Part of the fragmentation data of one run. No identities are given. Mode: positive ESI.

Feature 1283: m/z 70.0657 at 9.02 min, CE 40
68.050 / 2; 70.066 / 100

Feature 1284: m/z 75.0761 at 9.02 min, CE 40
73.061 / 2; 75.076 / 100

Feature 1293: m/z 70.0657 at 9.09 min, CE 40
51.551 / 94; 54.284 / 89; 57.133 / 100

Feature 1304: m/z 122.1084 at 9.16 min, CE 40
75.076 / 100

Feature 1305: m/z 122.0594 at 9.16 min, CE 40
75.076 / 100

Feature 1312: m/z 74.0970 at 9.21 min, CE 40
51.258 / 2; 51.514 / 3; 74.097 / 100

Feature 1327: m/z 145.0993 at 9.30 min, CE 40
70.055 / 6; 98.078 / 100; 105.071 / 4; 114.073 / 11; 127.076 / 34; 145.099 / 60

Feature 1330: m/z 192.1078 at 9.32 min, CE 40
92.041 / 3; 98.078 / 50; 101.070 / 21; 114.073 / 3; 127.076 / 24; 130.068 / 30; 145.100 / 100; 156.074 / 19; 174.085 / 68; 192.109 / 8

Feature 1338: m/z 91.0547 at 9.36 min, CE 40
52.093 / 24; 57.166 / 22; 58.216 / 21; 65.039 / 23; 88.357 / 19; 91.055 / 100

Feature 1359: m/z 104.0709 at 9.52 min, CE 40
56.927 / 97; 59.550 / 93; 62.161 / 99; 64.437 / 99; 65.289 / 98; 66.128 / 100; 76.957 / 86

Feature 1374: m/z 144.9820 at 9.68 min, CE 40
62.045 / 21; 62.930 / 92; 98.078 / 31; 121.966 / 100; 127.076 / 36

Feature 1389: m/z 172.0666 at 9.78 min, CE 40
60.057 / 45; 77.028 / 100; 78.037 / 26; 105.962 / 4; 107.066 / 17; 121.040 / 4; 154.044 / 12; 172.067 / 20

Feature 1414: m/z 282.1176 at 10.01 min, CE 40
50.014 / 45; 108.137 / 52; 114.839 / 42; 120.066 / 100; 131.866 / 46; 163.010 / 49; 191.050 / 45; 201.782 / 48

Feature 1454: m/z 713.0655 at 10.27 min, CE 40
89.060 / 58; 124.078 / 56; 133.847 / 61; 157.079 / 62; 264.201 / 61; 333.905 / 71; 338.051 / 100; 423.298 / 67; 709.802 / 66

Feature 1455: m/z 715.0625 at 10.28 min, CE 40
133.094 / 57; 147.039 / 48; 338.049 / 60; 340.047 / 100; 353.431 / 60; 393.282 / 55; 539.470 / 55; 709.832 / 82

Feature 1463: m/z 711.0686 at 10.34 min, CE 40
177.044 / 51; 179.041 / 48; 218.138 / 56; 218.164 / 75; 283.050 / 40; 285.046 / 59; 336.055 / 48; 338.050 / 100; 340.046 / 26; 391.052 / 27; 444.057 / 74; 446.047 / 31; 514.179 / 27; 628.333 / 26

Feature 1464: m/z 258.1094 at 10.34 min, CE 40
60.081 / 7; 71.074 / 7; 86.097 / 16; 98.985 / 11; 104.107 / 100; 125.000 / 12; 226.193 / 6; 258.110 / 28

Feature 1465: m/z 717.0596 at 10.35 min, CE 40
58.036 / 69; 106.952 / 64; 133.844 / 85; 353.438 / 87; 393.298 / 85; 405.743 / 81; 709.353 / 100

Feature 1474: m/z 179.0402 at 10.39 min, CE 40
60.193 / 78; 60.367 / 87; 66.900 / 93; 99.807 / 90; 104.270 / 100; 131.228 / 95

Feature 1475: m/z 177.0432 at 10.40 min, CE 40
76.485 / 86; 82.561 / 90; 83.007 / 92; 86.519 / 86; 90.716 / 81; 94.327 / 80; 112.841 / 91; 115.405 / 88; 134.620 / 88; 149.320 / 77; 153.887 / 86; 172.466 / 100

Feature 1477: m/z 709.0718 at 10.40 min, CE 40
61.034 / 62; 87.893 / 66; 133.838 / 90; 150.820 / 59; 157.076 / 90; 223.237 / 71; 226.194 / 97; 279.255 / 65; 283.049 / 74; 336.052 / 100; 338.049 / 93; 353.392 / 59; 389.213 / 62; 444.055 / 68

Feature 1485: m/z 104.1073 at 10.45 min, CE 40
60.082 / 35; 80.058 / 4; 92.121 / 4; 104.107 / 100

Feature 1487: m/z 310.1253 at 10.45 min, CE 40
83.036 / 10; 148.074 / 28; 217.159 / 100; 226.185 / 15; 233.799 / 13; 279.249 / 13

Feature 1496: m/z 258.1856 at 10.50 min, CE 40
104.107 / 100; 122.841 / 51; 157.075 / 67; 197.093 / 46; 202.001 / 45

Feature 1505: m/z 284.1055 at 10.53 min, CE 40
59.948 / 6; 71.074 / 7; 86.097 / 21; 93.052 / 5; 101.041 / 6; 125.000 / 6; 184.073 / 8; 186.937 / 7; 219.948 / 22; 219.970 / 7; 276.158 / 6; 279.256 / 6; 284.106 / 100

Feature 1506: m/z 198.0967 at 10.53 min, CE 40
50.955 / 82; 51.255 / 100; 61.424 / 82; 64.608 / 86; 70.245 / 87; 98.414 / 90; 130.385 / 87

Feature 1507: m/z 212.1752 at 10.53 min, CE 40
88.076 / 22; 104.083 / 8; 119.873 / 8; 128.042 / 7; 146.955 / 7; 157.077 / 8; 212.176 / 100

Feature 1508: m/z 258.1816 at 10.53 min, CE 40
104.107 / 69; 113.080 / 28; 218.135 / 56; 218.161 / 100; 226.194 / 48

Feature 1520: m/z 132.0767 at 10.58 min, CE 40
56.547 / 16; 79.813 / 14; 83.295 / 16; 90.056 / 100; 128.693 / 15; 132.077 / 58

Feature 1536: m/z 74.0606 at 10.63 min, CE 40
56.050 / 100; 57.034 / 51; 67.134 / 3; 67.778 / 3; 74.061 / 74

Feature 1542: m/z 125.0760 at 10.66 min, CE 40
60.057 / 72; 78.068 / 100; 83.942 / 2; 107.066 / 23; 115.066 / 3

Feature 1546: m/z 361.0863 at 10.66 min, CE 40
64.930 / 13; 67.015 / 14; 71.074 / 16; 86.097 / 35; 128.845 / 14; 189.060 / 22; 226.195 / 17; 300.955 / 17; 343.077 / 46; 361.087 / 100

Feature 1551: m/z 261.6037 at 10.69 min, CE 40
51.292 / 22; 56.550 / 29; 69.814 / 27; 78.270 / 33; 85.381 / 22; 104.107 / 81; 104.347 / 28; 105.512 / 26; 118.800 / 25; 145.460 / 25; 154.220 / 28; 186.942 / 24; 220.213 / 100

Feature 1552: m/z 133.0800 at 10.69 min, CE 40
90.056 / 48; 91.053 / 47; 91.059 / 100; 119.060 / 27; 133.080 / 86

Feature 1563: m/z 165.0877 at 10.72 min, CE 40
56.005 / 2; 60.057 / 4; 88.060 / 6; 89.068 / 17; 100.056 / 11; 102.071 / 7; 118.079 / 100; 132.829 / 3; 133.844 / 3; 165.088 / 33

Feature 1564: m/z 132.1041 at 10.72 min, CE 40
51.449 / 5; 57.303 / 6; 67.636 / 6; 69.450 / 6; 72.501 / 5; 85.492 / 6; 90.056 / 100

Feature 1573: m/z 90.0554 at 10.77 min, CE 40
59.793 / 19; 72.081 / 100; 84.240 / 18; 87.608 / 19; 88.364 / 22

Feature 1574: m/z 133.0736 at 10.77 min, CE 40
53.966 / 9; 90.055 / 62; 91.053 / 53; 91.059 / 100

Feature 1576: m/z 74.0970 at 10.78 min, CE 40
50.608 / 3; 52.417 / 3; 56.050 / 55; 56.548 / 4; 57.034 / 24; 60.199 / 3; 64.710 / 3; 74.097 / 100

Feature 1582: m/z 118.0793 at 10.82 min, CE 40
60.058 / 10; 72.081 / 17; 89.068 / 58; 100.056 / 28; 118.079 / 100

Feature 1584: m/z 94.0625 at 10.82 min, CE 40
54.364 / 84; 62.658 / 100; 67.416 / 70; 76.798 / 94

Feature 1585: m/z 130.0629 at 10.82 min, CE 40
56.050 / 6; 57.047 / 4; 62.084 / 2; 84.058 / 100; 130.063 / 26

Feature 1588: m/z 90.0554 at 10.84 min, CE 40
61.562 / 98; 79.239 / 100; 79.981 / 95

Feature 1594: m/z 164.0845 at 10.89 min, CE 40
99.053 / 25; 117.074 / 100; 117.083 / 64; 118.079 / 25; 164.085 / 33

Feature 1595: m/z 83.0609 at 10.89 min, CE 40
53.040 / 68; 55.034 / 100; 61.921 / 78; 70.052 / 89; 70.877 / 89; 72.979 / 81; 75.893 / 85

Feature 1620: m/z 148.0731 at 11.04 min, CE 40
51.793 / 9; 57.047 / 12; 59.300 / 9; 61.575 / 10; 71.243 / 10; 74.783 / 9; 85.042 / 100; 131.047 / 51

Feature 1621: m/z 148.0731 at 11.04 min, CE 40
58.050 / 7; 85.042 / 33; 86.045 / 100; 131.053 / 15; 132.050 / 54

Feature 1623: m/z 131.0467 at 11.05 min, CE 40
57.047 / 9; 85.042 / 100; 131.047 / 14

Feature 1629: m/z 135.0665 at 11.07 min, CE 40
59.060 / 8; 88.058 / 100; 89.043 / 6; 135.066 / 26

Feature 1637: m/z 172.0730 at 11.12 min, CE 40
57.047 / 7; 85.042 / 80; 131.047 / 100

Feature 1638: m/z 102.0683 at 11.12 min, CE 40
56.050 / 2; 57.047 / 40; 85.042 / 100

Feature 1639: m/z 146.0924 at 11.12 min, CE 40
59.420 / 53; 61.129 / 69; 68.526 / 61; 72.081 / 100; 78.266 / 56; 85.637 / 66; 90.815 / 61; 115.401 / 59; 133.844 / 77

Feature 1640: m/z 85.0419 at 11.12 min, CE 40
56.552 / 3; 57.047 / 60; 61.603 / 4; 81.023 / 3; 85.042 / 100

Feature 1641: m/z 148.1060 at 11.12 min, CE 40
85.042 / 100; 130.050 / 16; 131.047 / 62

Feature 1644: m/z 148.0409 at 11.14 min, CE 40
57.047 / 9; 85.042 / 100; 102.068 / 4; 103.052 / 2; 130.050 / 10; 131.047 / 54

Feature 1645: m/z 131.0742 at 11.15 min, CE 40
57.047 / 8; 85.042 / 100

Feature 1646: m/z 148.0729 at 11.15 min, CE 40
61.078 / 9; 63.078 / 9; 85.042 / 87; 86.045 / 11; 87.046 / 48; 132.054 / 11; 133.052 / 100; 133.837 / 9

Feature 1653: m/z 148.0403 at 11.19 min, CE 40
57.047 / 8; 85.042 / 100; 102.068 / 5; 130.050 / 9; 131.047 / 53

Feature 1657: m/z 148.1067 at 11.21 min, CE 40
54.921 / 8; 69.083 / 8; 85.042 / 100; 130.050 / 13; 131.047 / 46

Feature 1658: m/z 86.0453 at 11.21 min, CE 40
58.051 / 42; 80.907 / 17; 86.045 / 100

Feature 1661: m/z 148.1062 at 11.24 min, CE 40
53.935 / 9; 76.896 / 8; 85.042 / 100; 130.050 / 10; 131.047 / 53

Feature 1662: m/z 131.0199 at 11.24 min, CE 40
57.047 / 8; 85.042 / 100

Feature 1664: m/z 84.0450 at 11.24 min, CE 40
50.471 / 39; 52.635 / 46; 52.783 / 39; 56.050 / 59; 73.811 / 37; 84.045 / 100

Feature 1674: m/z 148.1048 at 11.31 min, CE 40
70.884 / 9; 85.042 / 100; 131.047 / 59; 133.844 / 16

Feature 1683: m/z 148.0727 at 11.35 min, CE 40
60.889 / 15; 85.042 / 46; 86.045 / 100; 87.046 / 16; 94.908 / 13; 104.056 / 23; 132.051 / 25; 133.052 / 39

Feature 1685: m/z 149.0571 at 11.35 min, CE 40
71.003 / 9; 85.042 / 100; 103.053 / 19; 131.046 / 22

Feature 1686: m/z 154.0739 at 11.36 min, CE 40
60.057 / 12; 89.055 / 100; 107.066 / 29; 136.063 / 30; 154.074 / 6

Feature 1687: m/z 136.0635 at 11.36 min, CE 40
50.770 / 5; 53.334 / 5; 56.514 / 5; 60.057 / 9; 69.817 / 5; 81.447 / 5; 88.357 / 5; 89.055 / 100; 115.405 / 5; 136.063 / 15

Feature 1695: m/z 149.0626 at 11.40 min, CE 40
57.047 / 11; 85.042 / 100; 86.045 / 13; 103.052 / 30; 131.047 / 20; 133.843 / 10

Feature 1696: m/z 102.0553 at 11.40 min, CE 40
50.961 / 11; 57.047 / 54; 85.042 / 100; 90.016 / 11

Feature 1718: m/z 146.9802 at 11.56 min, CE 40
64.928 / 65; 84.045 / 100; 123.965 / 98; 130.050 / 43

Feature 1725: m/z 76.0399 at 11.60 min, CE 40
50.236 / 26; 50.778 / 23; 58.066 / 33; 76.040 / 100

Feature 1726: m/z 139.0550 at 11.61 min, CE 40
50.164 / 54; 55.010 / 47; 65.792 / 46; 77.028 / 100; 92.047 / 84; 95.739 / 51

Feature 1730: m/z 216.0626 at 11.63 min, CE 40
90.018 / 77; 127.996 / 81; 152.870 / 99; 176.601 / 100

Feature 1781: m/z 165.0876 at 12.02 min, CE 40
60.057 / 5; 87.053 / 3; 88.061 / 6; 89.068 / 18; 100.056 / 9; 102.072 / 8; 118.079 / 100; 157.080 / 3; 165.088 / 34

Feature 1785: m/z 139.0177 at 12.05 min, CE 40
73.461 / 96; 98.362 / 88; 100.531 / 100; 128.435 / 73

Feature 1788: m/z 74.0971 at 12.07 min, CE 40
52.639 / 3; 62.656 / 3; 74.097 / 100

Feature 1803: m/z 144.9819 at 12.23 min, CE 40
56.546 / 29; 59.058 / 26; 62.930 / 87; 91.291 / 24; 121.561 / 25; 121.966 / 100; 127.329 / 26; 136.708 / 26

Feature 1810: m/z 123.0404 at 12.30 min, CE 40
100.025 / 100; 118.035 / 85

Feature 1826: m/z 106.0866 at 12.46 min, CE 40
62.658 / 37; 70.066 / 76; 88.076 / 100

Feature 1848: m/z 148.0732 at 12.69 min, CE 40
57.023 / 92; 66.515 / 84; 84.042 / 100; 120.212 / 85; 123.635 / 90

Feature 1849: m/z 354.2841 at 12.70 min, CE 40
56.072 / 72; 108.018 / 90; 154.871 / 80; 187.981 / 80; 190.174 / 90; 279.248 / 90; 344.948 / 100

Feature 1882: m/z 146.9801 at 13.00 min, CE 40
51.063 / 27; 52.647 / 25; 53.778 / 30; 64.928 / 61; 80.458 / 30; 100.534 / 29; 123.964 / 100

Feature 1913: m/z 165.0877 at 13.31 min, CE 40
64.090 / 5; 89.068 / 14; 100.056 / 10; 118.079 / 100; 142.900 / 6; 165.088 / 25

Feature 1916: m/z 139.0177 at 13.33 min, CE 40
56.966 / 100; 82.999 / 43; 109.006 / 48

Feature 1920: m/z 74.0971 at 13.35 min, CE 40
51.275 / 3; 53.816 / 3; 66.068 / 3; 71.792 / 4; 74.097 / 100

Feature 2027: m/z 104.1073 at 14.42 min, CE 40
58.066 / 5; 60.081 / 43; 64.890 / 2; 104.107 / 100

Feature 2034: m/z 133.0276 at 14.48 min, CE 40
56.211 / 82; 67.342 / 80; 72.235 / 100

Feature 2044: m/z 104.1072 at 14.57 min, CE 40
54.303 / 44; 61.085 / 100; 64.583 / 46; 65.017 / 46; 78.804 / 46; 88.476 / 45; 91.010 / 43; 91.435 / 41; 95.217 / 51

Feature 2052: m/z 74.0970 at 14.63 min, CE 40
74.097 / 100

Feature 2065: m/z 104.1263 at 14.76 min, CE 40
50.816 / 6; 56.198 / 7; 58.066 / 7; 60.081 / 100; 64.586 / 7; 79.469 / 7

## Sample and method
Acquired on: Thermo Q Exactive Orbitrap
Material: DMEM with 10% fetal bovine serum
Run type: medium control
Sample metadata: chromatography: HILIC; SeQuant ZIC-pHILIC 5um polymer, 150x2.1mm; group: DON
Project: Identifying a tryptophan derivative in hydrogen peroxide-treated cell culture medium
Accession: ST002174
